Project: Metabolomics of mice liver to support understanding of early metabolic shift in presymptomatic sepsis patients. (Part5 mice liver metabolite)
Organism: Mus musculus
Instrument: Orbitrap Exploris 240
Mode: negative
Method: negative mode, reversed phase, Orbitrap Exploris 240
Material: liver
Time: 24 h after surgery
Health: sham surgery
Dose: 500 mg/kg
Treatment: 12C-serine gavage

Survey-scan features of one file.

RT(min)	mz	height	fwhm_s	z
1.22	311.843	5.0e4	7	-
1.22	403.082	4.4e4	3	-
1.22	218.960	4.2e4	5	-
1.22	73.029	4.1e4	3	-
1.23	355.088	1.6e5	2	-
1.23	267.030	1.5e5	5	-
1.23	94.981	1.5e5	3	-
1.23	205.083	1.4e5	2	-
1.23	181.072	1.3e5	3	-
1.23	273.979	1.0e5	3	-
1.23	231.968	8.9e4	7	-
1.23	135.030	8.9e4	2	-
1.23	167.952	7.2e4	5	-
1.23	278.981	6.6e4	4	-
1.23	343.015	5.4e4	3	-
1.23	349.829	4.9e4	3	-
1.23	259.105	4.7e4	3	-
1.23	99.009	3.8e4	7	-
1.23	401.041	3.7e4	3	-
1.23	83.014	3.1e4	3	-
1.24	232.094	1.2e5	3	-
1.24	383.078	1.2e5	5	-
1.24	217.048	7.9e4	3	-
1.24	228.799	7.2e4	3	-
1.24	306.969	5.7e4	3	-
1.24	483.985	4.6e4	5	-
1.24	337.844	3.7e4	7	-
1.25	249.020	1.6e5	5	-
1.25	151.061	9.8e4	3	-
1.25	448.008	8.8e4	4	-
1.25	326.927	8.1e4	5	-
1.25	339.110	7.8e4	3	-
1.25	275.054	5.6e4	4	-
1.25	221.025	4.9e4	5	-
1.25	450.005	3.6e4	2	-
1.26	162.982	1.6e5	9	-
1.26	247.040	1.5e5	3	-
1.26	397.116	8.3e4	5	-
1.26	171.947	6.1e4	7	-
1.26	424.911	5.8e4	5	-
1.26	120.012	5.7e4	3	-
1.28	194.103	1.2e5	3	-
1.28	159.869	1.1e5	7	-
1.28	178.880	5.4e4	7	-
1.28	275.926	4.7e4	3	-
1.28	239.949	4.6e4	3	-
1.28	308.099	4.0e4	2	-
1.29	343.891	1.3e5	4	-
1.29	301.926	1.3e5	5	-
1.29	297.955	7.9e4	3	-
1.29	265.949	6.5e4	5	-
1.29	177.913	3.5e4	5	-
1.29	299.952	3.1e4	3	-
1.30	333.932	1.5e5	3	-
1.30	199.805	1.4e5	5	-
1.30	335.929	9.8e4	3	-
1.30	387.115	9.4e4	3	-
1.30	189.858	7.4e4	10	-
1.30	465.974	4.7e4	3	-
1.30	377.086	4.6e4	3	-
1.30	293.013	4.2e4	3	-
1.30	341.109	3.1e4	3	-
1.30	213.889	3.1e4	6	-
1.30	263.078	3.0e4	3	-
1.31	134.988	9.9e4	51	-
1.31	244.141	4.2e4	3	-
1.31	285.936	3.8e4	3	-
1.31	150.983	3.3e4	9	-
1.31	343.960	3.3e4	3	-
1.32	247.963	1.7e5	3	-
1.32	277.904	8.6e4	3	-
1.32	293.968	5.9e4	3	-
1.32	296.917	5.4e4	3	-
1.32	177.040	4.9e4	5	-
1.32	219.009	4.2e4	3	-
1.33	283.939	1.7e5	4	-
1.33	344.947	1.6e5	3	-
1.33	255.822	1.5e5	13	-
1.33	110.985	1.5e5	3	-
1.33	283.078	1.4e5	3	-
1.33	346.944	9.7e4	3	-
1.33	319.000	8.7e4	3	-
1.33	220.083	7.3e4	3	-
1.33	271.915	6.8e4	4	-
1.33	380.924	4.2e4	3	-
1.33	152.996	3.1e4	2	-
1.34	257.819	1.7e5	13	-
1.34	170.833	1.5e5	14	-
1.34	284.947	9.3e4	3	-
1.34	254.986	6.6e4	3	-
1.34	332.893	4.8e4	3	-
1.34	307.892	4.7e4	3	-
1.34	369.898	4.6e4	3	-
1.34	259.816	4.5e4	14	-
1.34	382.922	4.1e4	3	-
1.34	233.078	3.1e4	3	-
1.35	110.976	1.0e5	3	-
1.37	181.925	1.6e5	3	-
1.37	219.899	1.1e5	3	-
1.37	238.911	6.8e4	2	-
1.37	213.910	6.4e4	3	-
1.37	227.931	4.7e4	3	-
1.37	114.031	3.4e4	3	-
1.37	155.884	3.2e4	2	-
1.37	293.921	3.1e4	3	-
1.38	189.957	1.8e5	3	-
1.38	225.934	1.3e5	3	-
1.38	300.040	8.6e4	3	-
1.38	235.962	6.1e4	3	-
1.38	161.004	3.6e4	3	-
1.38	199.936	3.2e4	26	-
1.38	335.888	3.0e4	3	-
1.39	136.910	1.6e5	5	-
1.39	170.871	1.6e5	10	-
1.39	180.973	1.4e5	47	-
1.39	128.878	1.1e5	8	-
1.39	172.868	1.1e5	10	-
1.39	187.861	1.0e5	9	-
1.39	183.848	1.0e5	11	-
1.39	256.955	9.5e4	11	-
1.39	206.103	9.4e4	3	-
1.39	349.868	8.4e4	6	-
1.39	238.858	4.7e4	10	-
1.39	189.088	4.5e4	3	-
1.39	138.907	4.4e4	6	-
1.39	240.855	4.1e4	4	-
1.39	228.960	3.6e4	10	-
1.39	149.887	3.1e4	4	-
1.39	141.868	3.0e4	10	-
1.40	558.065	6.7e4	3	-
1.40	146.082	5.7e4	3	-
1.40	210.885	4.8e4	10	-
1.40	153.900	3.7e4	6	-
1.41	261.073	4.1e4	3	-
1.41	301.905	3.8e4	3	-
1.42	343.995	8.0e4	16	-
1.42	237.924	3.0e4	3	-
1.44	233.078	3.2e4	3	-
1.44	302.147	2.9e4	3	-
1.45	441.034	1.2e5	5	-
1.45	429.997	1.0e5	6	1
1.45	469.968	6.2e4	5	-
1.45	488.980	5.3e4	2	-
1.45	505.945	5.2e4	5	-
1.45	463.979	4.0e4	5	-
1.45	449.042	3.9e4	4	-
1.45	585.956	3.1e4	3	1
1.46	440.026	1.2e5	6	-
1.46	400.092	6.7e4	3	-
1.46	283.078	5.1e4	3	-
1.46	457.078	4.1e4	4	-
1.46	281.088	3.7e4	4	-
1.46	540.959	3.4e4	4	-
1.46	221.067	3.2e4	4	-
1.47	259.986	1.3e5	3	-
1.47	256.059	1.2e5	4	-
1.47	417.917	8.8e4	3	-
1.49	247.962	1.1e5	3	-
1.49	283.940	3.3e4	4	-
1.50	346.944	1.7e5	3	-
1.50	354.976	1.5e5	3	-
1.50	319.000	8.3e4	5	-
1.50	308.971	6.3e4	5	-
1.50	380.924	6.2e4	3	-
1.50	365.005	5.4e4	3	-
1.50	382.921	4.8e4	3	-
1.50	119.035	4.6e4	5	-
1.50	356.973	4.2e4	3	-
1.50	220.083	3.8e4	6	-
1.52	187.874	1.6e5	10	-
1.52	210.880	6.6e4	4	-
1.53	173.926	1.6e5	4	-
1.53	144.923	1.5e5	4	-
1.53	238.875	1.5e5	6	-
1.53	248.904	1.2e5	5	-
1.53	119.908	8.8e4	4	-
1.53	85.947	8.5e4	4	-
1.53	101.934	6.1e4	2	-
1.53	289.923	5.3e4	2	-
1.53	130.936	4.1e4	5	-
1.53	99.926	4.0e4	4	-
1.53	115.921	3.0e4	7	-
1.53	134.895	3.0e4	5	-
1.54	143.935	1.8e5	4	-
1.54	170.941	1.7e5	39	-
1.54	179.936	1.5e5	35	-
1.54	465.787	1.1e5	28	-
1.54	274.859	1.0e5	38	-
1.54	154.947	9.8e4	25	-
1.54	162.893	9.4e4	4	-
1.54	549.168	8.9e4	2	-
1.54	352.853	7.7e4	4	1
1.54	159.894	6.2e4	4	-
1.54	160.893	5.9e4	4	-
1.54	315.864	5.9e4	5	-
1.54	200.933	5.1e4	7	-
1.54	164.895	4.9e4	3	-
1.54	156.895	4.9e4	4	-
1.54	346.865	4.5e4	37	-
1.54	161.894	3.7e4	4	-
1.54	190.888	3.4e4	4	-
1.54	158.893	3.3e4	4	-
1.55	173.009	1.6e5	3	-
1.55	289.937	1.5e5	3	-
1.55	99.009	1.2e5	3	-
1.55	335.942	8.3e4	3	-
1.55	254.015	8.3e4	4	-
1.55	344.866	7.3e4	26	-
1.55	191.020	6.5e4	3	-
1.55	111.009	6.5e4	3	-
1.55	253.093	6.4e4	3	-
1.55	129.019	5.8e4	5	-
1.55	142.999	3.2e4	3	-
1.55	355.009	3.0e4	3	-
1.56	325.913	1.4e5	3	-
1.56	317.882	1.4e5	3	-
1.56	279.908	1.4e5	3	-
1.56	287.002	5.8e4	4	-
1.56	281.905	4.9e4	3	-
1.56	327.910	4.1e4	3	-
1.59	221.902	1.4e5	3	-
1.59	115.004	1.3e5	4	-
1.59	166.018	1.3e5	3	-
1.59	215.937	3.5e4	3	-
1.59	332.864	3.0e4	3	-
1.60	339.838	8.0e4	7	-
1.60	257.879	6.3e4	3	-
1.60	177.913	5.9e4	3	-
1.60	232.939	4.8e4	3	-
1.60	259.876	4.1e4	3	-
1.60	222.910	3.2e4	3	-
1.61	125.018	1.2e5	3	-
1.61	183.848	9.4e4	6	-
1.61	164.836	9.3e4	6	-
1.61	228.081	7.2e4	3	-
1.61	207.051	4.3e4	4	-
1.61	193.877	3.4e4	7	-
1.61	341.836	3.1e4	4	-
1.62	275.089	5.6e4	3	-
1.66	148.879	1.1e5	20	-
1.66	228.846	7.6e4	12	-
1.66	145.881	5.8e4	12	-
1.66	157.863	4.3e4	12	-
1.66	119.908	3.9e4	10	-
1.66	150.876	3.4e4	21	-
1.66	177.845	3.3e4	19	-
1.70	216.870	3.5e4	8	-
1.70	151.897	3.5e4	15	-
1.70	309.856	3.4e4	21	-
1.70	173.876	3.3e4	12	-
1.70	267.887	3.2e4	12	-
1.70	195.907	3.2e4	19	-
1.71	123.902	1.6e5	21	-
1.71	129.867	1.6e5	13	-
1.71	123.878	9.3e4	13	-
1.71	143.884	7.7e4	12	-
1.71	125.899	5.1e4	21	-
1.71	179.842	3.1e4	21	-
1.72	153.913	1.3e5	20	-
1.72	165.844	7.4e4	12	-
1.72	255.861	3.1e4	8	-
1.73	199.899	1.8e5	20	-
1.73	187.874	1.8e5	12	-
1.73	209.834	1.8e5	20	-
1.73	100.934	1.7e5	11	-
1.73	133.907	1.1e5	20	-
1.73	293.885	9.9e4	12	-
1.73	265.890	9.2e4	12	-
1.73	275.919	7.8e4	13	-
1.73	155.910	4.8e4	19	-
1.73	117.936	3.1e4	21	-
1.75	189.870	1.2e5	20	-
1.75	91.912	7.4e4	20	-
1.75	210.879	6.5e4	12	-
1.75	169.907	6.0e4	20	-
1.75	205.936	3.7e4	21	-
1.75	295.882	3.6e4	12	-
1.76	220.909	5.9e4	20	-
1.77	223.902	1.2e5	20	-
1.77	252.916	7.1e4	18	-
1.77	461.795	4.3e4	13	1
1.77	171.879	4.2e4	13	-
1.77	455.758	3.4e4	20	-
1.77	159.860	3.2e4	12	-
1.78	307.856	1.5e5	28	-
1.78	213.873	1.0e5	12	-
1.78	656.715	9.6e4	9	1
1.78	226.900	7.0e4	12	-
1.78	242.887	5.7e4	12	-
1.78	453.786	5.6e4	12	1
1.78	463.794	5.3e4	12	1
1.78	611.718	3.8e4	11	-
1.78	230.115	3.6e4	3	-
1.78	216.871	3.2e4	4	-
1.79	102.934	7.9e4	34	-
1.79	494.790	6.3e4	33	-
1.79	496.790	4.8e4	35	-
1.79	87.925	3.5e4	21	-
1.79	500.785	3.3e4	13	-
1.80	511.793	1.3e5	22	1
1.80	122.894	4.6e4	22	-
1.80	254.982	3.6e4	3	-
1.82	239.903	1.3e5	43	-
1.82	106.944	3.2e4	11	-
1.83	250.965	1.7e5	3	-
1.83	262.003	1.6e5	3	-
1.83	217.004	1.6e5	3	-
1.83	126.881	1.4e5	10	-
1.83	136.910	1.4e5	13	-
1.83	419.933	1.3e5	3	1
1.83	270.010	1.1e5	3	-
1.83	128.878	1.1e5	8	-
1.83	582.866	1.0e5	3	1
1.83	240.937	9.9e4	3	-
1.83	164.836	9.5e4	12	-
1.83	187.861	7.6e4	12	-
1.83	374.987	7.5e4	3	-
1.83	158.908	6.8e4	18	-
1.83	318.953	6.4e4	3	-
1.83	273.972	5.9e4	3	-
1.83	213.918	5.8e4	3	-
1.83	307.000	5.5e4	3	-
1.83	339.838	5.4e4	12	-
1.83	252.962	5.4e4	3	-
1.83	229.937	5.2e4	4	-
1.83	189.858	5.1e4	13	-
1.83	378.929	5.0e4	3	-
1.83	242.934	5.0e4	3	-
1.83	193.877	4.5e4	9	-
1.83	373.927	4.5e4	3	-
1.83	185.845	4.5e4	13	-
1.83	278.910	4.4e4	2	-
1.83	258.999	4.3e4	3	-
1.83	248.887	4.1e4	8	-
1.83	146.935	4.1e4	18	-
1.83	407.932	4.1e4	3	-
1.83	203.890	4.0e4	7	-
1.83	299.919	3.2e4	7	-
1.83	149.887	3.1e4	10	-
1.83	524.860	3.1e4	3	-
1.84	183.848	6.7e4	12	-
1.84	103.920	5.5e4	19	-
1.84	145.941	5.1e4	100	-
1.84	138.907	5.1e4	11	-
1.84	153.900	4.3e4	10	-
1.84	98.907	4.3e4	15	-
1.84	238.858	4.1e4	12	-
1.84	212.882	3.6e4	15	-
1.84	92.920	3.0e4	9	-
1.86	129.867	1.4e5	6	-
1.86	303.913	9.3e4	21	-
1.86	240.872	5.3e4	7	-
1.86	665.215	4.9e4	2	-
1.86	246.965	4.1e4	30	-
1.86	711.221	3.8e4	3	1
1.86	136.902	3.7e4	21	-
1.87	338.859	6.6e4	31	-
1.87	498.785	5.0e4	20	-
1.88	180.900	1.5e5	27	-
1.88	336.859	1.5e5	32	-
1.88	326.830	6.3e4	13	-
1.88	221.947	5.1e4	27	-
1.88	210.885	4.7e4	15	-
1.88	334.838	4.1e4	25	-
1.88	466.792	3.5e4	34	-
1.88	455.787	3.0e4	8	-
1.88	297.827	2.9e4	19	-
1.90	203.104	9.2e4	3	-
1.90	231.871	6.8e4	43	-
1.90	257.914	6.2e4	42	-
1.90	177.957	3.1e4	18	-
1.90	285.909	2.9e4	29	-
1.91	230.843	4.9e4	7	-
1.91	182.897	4.7e4	33	-
1.91	197.890	3.8e4	11	-
1.92	275.880	3.9e4	31	-
1.92	211.918	3.2e4	14	-
1.93	128.035	4.6e4	3	-
1.93	267.848	3.7e4	31	-
1.93	263.866	3.4e4	20	-
1.94	178.880	4.6e4	16	-
1.95	483.925	7.2e4	3	-
1.95	376.920	4.1e4	3	-
1.95	354.984	4.0e4	4	-
1.95	485.925	3.8e4	3	-
1.95	294.004	3.0e4	3	-
1.96	405.982	1.7e5	3	-
1.96	325.970	1.6e5	3	-
1.96	350.972	1.5e5	3	-
1.96	357.907	1.3e5	4	-
1.96	335.999	1.2e5	3	-
1.96	239.077	7.8e4	3	-
1.96	437.919	7.6e4	3	-
1.96	159.869	7.1e4	8	-
1.96	438.927	6.0e4	3	-
1.96	344.955	5.2e4	4	-
1.96	377.948	4.1e4	3	-
1.96	179.981	3.9e4	52	-
1.96	583.850	3.9e4	3	-
1.96	283.976	3.9e4	3	-
